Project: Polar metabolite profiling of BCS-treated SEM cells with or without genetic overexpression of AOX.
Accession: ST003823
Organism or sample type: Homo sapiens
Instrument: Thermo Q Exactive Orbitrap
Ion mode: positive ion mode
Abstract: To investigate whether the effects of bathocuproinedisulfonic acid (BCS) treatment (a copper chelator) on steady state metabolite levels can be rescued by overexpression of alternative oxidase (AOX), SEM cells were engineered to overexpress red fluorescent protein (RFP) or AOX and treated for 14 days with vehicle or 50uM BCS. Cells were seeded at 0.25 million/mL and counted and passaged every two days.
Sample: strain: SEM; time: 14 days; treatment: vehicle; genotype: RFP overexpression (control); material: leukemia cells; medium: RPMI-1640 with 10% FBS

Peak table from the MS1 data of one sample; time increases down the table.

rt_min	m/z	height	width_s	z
7.16	358.123	8.9e4	7	-
7.16	371.190	7.8e4	6	-
7.16	184.060	7.4e4	18	-
7.16	196.097	7.3e4	6	-
7.16	76.088	7.0e4	12	-
7.16	131.060	5.8e4	7	-
7.16	140.034	5.7e4	6	-
7.16	187.071	5.4e4	7	-
7.16	291.252	4.6e4	24	-
7.16	197.117	4.3e4	15	-
7.19	190.107	5.5e5	12	-
7.19	276.070	2.8e5	10	-
7.19	187.107	2.8e5	12	-
7.19	207.062	2.4e5	9	-
7.19	128.034	2.0e5	10	-
7.19	433.106	2.0e5	9	-
7.19	346.052	1.6e5	7	-
7.19	244.081	1.2e5	7	-
7.19	324.038	9.4e4	6	-
7.19	122.078	8.3e4	16	-
7.19	304.149	8.1e4	7	-
7.19	199.071	6.8e4	6	-
7.19	283.078	6.8e4	9	-
7.19	438.376	6.2e4	21	-
7.19	415.096	5.5e4	6	-
7.19	94.065	5.4e4	69	-
7.19	114.055	5.1e4	10	-
7.19	640.031	4.9e4	6	-
7.19	178.107	4.7e4	9	-
7.21	387.101	3.5e5	10	1
7.21	538.004	3.3e5	10	1
7.21	320.076	2.5e5	7	-
7.21	288.070	1.6e5	9	-
7.21	322.075	1.0e5	16	-
7.21	98.984	9.3e4	32	-
7.21	176.992	8.5e4	9	-
7.21	146.081	8.5e4	12	-
7.21	542.959	8.2e4	7	-
7.21	442.097	7.9e4	13	-
7.21	138.091	7.4e4	86	-
7.21	89.071	5.8e4	10	-
7.21	73.084	5.6e4	9	-
7.24	155.010	3.0e5	9	-
7.24	270.073	2.2e5	7	-
7.24	176.128	1.1e5	19	-
7.24	304.065	9.2e4	16	-
7.24	100.075	8.7e4	195	-
7.24	173.092	8.5e4	10	-
7.24	280.161	7.9e4	205	-
7.24	154.049	7.5e4	24	-
7.24	421.320	6.8e4	60	-
7.24	722.503	6.0e4	116	-
7.24	287.221	5.7e4	47	-
7.24	137.071	5.3e4	20	-
7.24	184.038	5.0e4	9	-
7.24	71.085	4.6e4	12	-
7.24	300.063	4.5e4	10	-
7.26	296.130	2.7e5	157	-
7.26	122.088	1.8e5	16	-
7.26	172.152	1.6e5	135	-
7.26	184.180	9.2e4	22	-
7.26	152.070	5.5e4	123	-
7.26	120.044	4.0e4	12	-
7.29	172.133	2.1e5	62	-
7.29	136.112	1.6e5	68	-
7.29	150.026	1.6e5	166	-
7.29	150.127	1.4e5	95	-
7.29	392.164	1.3e5	10	-
7.29	231.133	1.2e5	9	-
7.29	190.049	1.1e5	33	-
7.29	307.112	8.4e4	15	-
7.29	185.117	8.2e4	188	-
7.29	195.138	7.3e4	25	-
7.29	276.194	7.0e4	30	-
7.29	207.123	6.2e4	38	-
7.29	358.116	5.8e4	9	-
7.29	81.044	5.4e4	47	-
7.29	344.226	5.1e4	24	-
7.29	202.107	4.4e4	59	-
7.29	166.097	4.2e4	24	-
7.31	117.067	5.6e5	15	-
7.31	294.053	3.5e5	186	-
7.31	136.021	2.5e5	263	-
7.31	83.060	2.1e5	131	-
7.31	327.156	2.1e5	13	-
7.31	366.049	1.9e5	12	-
7.31	174.997	1.7e5	10	-
7.31	116.058	1.5e5	10	-
7.31	176.091	1.3e5	19	-
7.31	356.121	1.3e5	15	-
7.31	244.093	1.2e5	13	-
7.31	221.112	8.9e4	56	-
7.31	175.090	7.7e4	89	-
7.31	163.111	5.8e4	12	-
7.31	143.081	5.8e4	42	-
7.31	424.102	5.6e4	9	-
7.31	400.252	5.3e4	20	-
7.31	291.081	5.1e4	9	-
7.31	95.060	4.8e4	45	-
7.31	281.139	4.6e4	13	-
7.31	87.044	4.6e4	59	-
7.31	445.380	3.9e4	13	-
7.34	116.076	4.4e5	15	-
7.34	116.104	1.9e5	13	-
7.34	155.045	1.8e5	9	-
7.34	157.097	1.5e5	16	-
7.34	501.388	1.1e5	16	-
7.34	372.137	9.8e4	13	-
7.34	200.128	7.7e4	27	-
7.34	221.016	7.6e4	12	-
7.34	159.149	6.9e4	41	-
7.34	147.091	6.7e4	71	-
7.34	164.143	6.6e4	57	-
7.34	312.113	6.5e4	48	-
7.34	326.252	5.8e4	39	-
7.34	310.221	5.2e4	15	-
7.34	297.133	4.5e4	47	-
7.34	212.149	4.5e4	9	-
7.36	146.117	2.3e5	10	-
7.36	121.087	2.1e5	13	-
7.36	158.092	1.8e5	15	-
7.36	144.138	1.5e5	111	-
7.36	481.112	1.3e5	12	-
7.36	219.018	1.2e5	12	-
7.36	122.090	9.1e4	13	-
7.36	310.175	8.4e4	13	-
7.36	359.252	8.3e4	15	-
7.36	499.065	8.2e4	9	-
7.36	261.242	7.4e4	63	-
7.36	389.030	7.2e4	14	-
7.36	133.086	7.0e4	120	-
7.36	141.091	6.5e4	160	-
7.36	356.278	5.9e4	16	-
7.36	664.453	5.8e4	62	-
7.36	174.112	5.8e4	77	-
7.36	179.063	5.8e4	13	-
7.36	168.065	5.4e4	25	-
7.36	315.121	5.4e4	18	-
7.36	534.378	5.3e4	6	-
7.36	71.085	5.1e4	12	-
7.36	272.185	4.8e4	10	-
7.39	122.096	5.0e5	234	-
7.39	152.047	5.0e5	188	-
7.39	116.103	2.8e5	18	-
7.39	130.122	1.9e5	30	-
7.39	321.127	1.9e5	15	-
7.39	116.038	1.7e5	10	-
7.39	778.507	1.3e5	15	-
7.39	152.016	1.3e5	45	-
7.39	323.107	1.1e5	13	-
7.39	157.170	1.1e5	74	-
7.39	354.200	1.0e5	15	-
7.39	228.086	9.2e4	9	-
7.39	290.268	8.8e4	74	-
7.39	141.138	7.6e4	25	-
7.39	279.092	7.2e4	216	-
7.39	211.053	6.4e4	41	-
7.39	236.997	6.2e4	50	-
7.39	207.159	6.1e4	59	-
7.39	415.006	5.9e4	23	-
7.39	759.212	5.8e4	26	-
7.39	462.145	4.7e4	18	-
7.39	685.195	4.6e4	48	-
7.39	612.177	4.2e4	15	-
7.39	114.055	4.2e4	14	-
7.41	241.154	4.3e5	18	1
7.41	308.132	1.7e5	23	-
7.41	367.047	8.5e4	17	-
7.41	246.060	7.8e4	14	-
7.41	178.159	7.6e4	60	-
7.41	142.122	7.6e4	143	-
7.41	227.054	6.9e4	17	-
7.41	457.302	6.6e4	41	-
7.41	143.154	6.4e4	69	-
7.41	289.072	6.1e4	15	-
7.41	284.098	5.0e4	47	-
7.41	279.058	4.7e4	12	-
7.41	270.115	4.4e4	23	-
7.41	212.212	4.3e4	15	-
7.44	203.138	2.1e5	13	-
7.44	115.039	1.6e5	20	-
7.44	301.030	1.0e5	18	-
7.44	440.102	6.1e4	20	-
7.44	128.107	6.0e4	47	-
7.44	97.991	5.4e4	39	-
7.44	109.101	5.4e4	25	-
7.44	295.056	4.7e4	24	-
7.44	179.127	4.7e4	38	-
7.44	270.278	4.5e4	12	-
7.44	292.072	3.8e4	12	-
7.46	285.057	5.3e5	18	1
7.46	230.065	1.4e5	20	-
7.46	192.097	1.1e5	14	-
7.46	319.062	7.7e4	30	-
7.46	456.160	7.1e4	13	-
7.46	182.071	6.8e4	9	-
7.46	75.055	3.9e4	6	-
7.49	217.081	1.4e5	27	-
7.49	118.065	1.2e5	15	-
7.49	300.200	5.7e4	51	-
